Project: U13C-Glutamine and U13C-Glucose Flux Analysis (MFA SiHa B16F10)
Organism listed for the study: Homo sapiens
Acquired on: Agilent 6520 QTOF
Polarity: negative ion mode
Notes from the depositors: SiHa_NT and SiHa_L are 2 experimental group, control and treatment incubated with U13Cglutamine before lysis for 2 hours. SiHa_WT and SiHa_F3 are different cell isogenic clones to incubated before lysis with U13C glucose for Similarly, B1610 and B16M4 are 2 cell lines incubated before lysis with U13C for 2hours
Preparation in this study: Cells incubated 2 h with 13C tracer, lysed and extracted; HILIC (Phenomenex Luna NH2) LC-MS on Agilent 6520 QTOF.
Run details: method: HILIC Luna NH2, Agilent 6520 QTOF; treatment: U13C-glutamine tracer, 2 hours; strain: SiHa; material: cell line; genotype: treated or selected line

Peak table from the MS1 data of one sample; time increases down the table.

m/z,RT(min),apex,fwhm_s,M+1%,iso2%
345.014,27.99,1.1e3,19,-,-
595.782,27.99,9.8e2,80,-,-
259.921,28.01,1.9e3,129,-,-
272.882,28.01,1.3e3,57,-,-
192.069,28.03,2.1e3,150,-,-
176.926,28.03,1.1e3,36,-,-
448.262,28.03,1.0e3,8,-,-
554.815,28.03,9.8e2,51,-,-
205.160,28.06,1.5e3,11,-,-
329.283,28.06,1.1e3,13,-,-
437.971,28.06,1.1e3,55,-,-
413.850,28.08,1.7e3,9,-,-
399.863,28.08,1.4e3,33,-,-
273.011,28.08,9.9e2,10,-,-
578.816,28.09,2.4e3,118,-,-
457.831,28.09,2.3e3,133,-,-
254.905,28.09,1.2e3,66,-,-
440.872,28.11,3.3e3,128,35,-
195.033,28.11,2.3e3,96,-,-
247.047,28.11,1.4e3,16,-,-
514.947,28.11,1.2e3,118,-,-
268.155,28.11,1.0e3,23,-,-
379.910,28.11,9.8e2,32,-,-
533.812,28.13,1.9e3,101,-,-
416.874,28.13,1.6e3,36,-,-
265.005,28.13,1.5e3,17,-,-
138.936,28.13,1.5e3,113,-,-
364.890,28.13,1.5e3,118,-,-
176.930,28.13,1.4e3,34,-,-
233.042,28.13,1.3e3,13,-,-
304.171,28.13,1.0e3,19,-,-
444.968,28.13,1.0e3,19,-,-
518.848,28.14,2.9e3,133,-,-
552.818,28.14,2.3e3,102,-,-
177.040,28.14,2.0e3,64,-,-
447.268,28.14,1.5e3,22,-,-
307.078,28.14,1.2e3,55,-,-
270.937,28.14,1.0e3,6,-,-
983.000,28.16,1.8e3,74,-,-
439.876,28.16,1.4e3,131,-,-
442.870,28.16,1.2e3,92,-,-
150.938,28.16,1.2e3,170,-,-
448.265,28.16,1.0e3,38,-,-
272.101,28.16,1.0e3,27,-,-
539.144,28.18,1.3e3,55,-,-
637.202,28.18,1.1e3,12,-,-
194.936,28.19,3.4e3,14,-,-
194.905,28.19,3.2e3,17,19,-
120.037,28.19,1.3e3,58,-,-
304.168,28.19,1.1e3,11,-,-
816.575,28.21,2.4e3,53,-,-
458.830,28.21,2.1e3,60,-,-
380.905,28.21,1.5e3,80,-,-
579.815,28.21,1.2e3,51,-,-
489.300,28.21,1.0e3,13,-,-
436.969,28.23,2.7e3,206,-,-
318.888,28.23,2.6e3,123,30,-
268.151,28.23,1.2e3,10,-,-
577.819,28.23,1.0e3,120,-,-
842.589,28.24,2.4e3,57,63,-
264.007,28.24,2.1e3,80,-,-
515.152,28.24,1.8e3,28,52,-
519.849,28.24,1.2e3,81,-,-
146.029,28.26,1.8e3,288,-,-
817.577,28.26,1.4e3,47,60,-
494.949,28.26,1.3e3,9,-,-
275.107,28.28,2.1e3,114,-,-
168.964,28.28,1.1e3,27,-,-
261.123,28.28,1.1e3,11,-,-
334.144,28.29,1.1e3,61,-,-
517.851,28.31,1.6e3,120,-,-
193.055,28.34,1.9e3,108,-,-
441.871,28.34,1.2e3,26,-,-
209.068,28.34,1.1e3,43,-,-
194.925,28.36,2.9e3,10,-,-
407.264,28.36,1.1e3,15,-,-
541.161,28.36,1.0e3,18,-,-
455.835,28.38,1.7e3,117,-,-
330.993,28.39,1.3e3,7,-,-
304.165,28.39,9.8e2,15,-,-
434.971,28.41,2.0e3,268,-,-
415.874,28.41,2.0e3,146,-,-
477.841,28.41,1.6e3,97,-,-
612.785,28.41,1.3e3,63,-,-
469.240,28.41,1.1e3,14,-,-
288.909,28.43,2.8e3,188,-,-
267.147,28.44,1.8e3,74,-,-
553.817,28.44,1.1e3,88,-,-
267.150,28.46,1.8e3,12,-,-
339.897,28.46,1.3e3,99,-,-
418.244,28.46,9.7e2,38,-,-
193.057,28.48,1.5e3,11,-,-
554.196,28.48,1.1e3,28,-,-
247.044,28.49,1.6e3,26,-,-
447.264,28.49,1.1e3,4,-,-
194.905,28.51,2.4e3,15,-,-
500.840,28.51,1.9e3,137,-,-
265.006,28.51,1.3e3,11,-,-
313.255,28.51,1.1e3,29,-,-
233.046,28.53,1.5e3,20,-,-
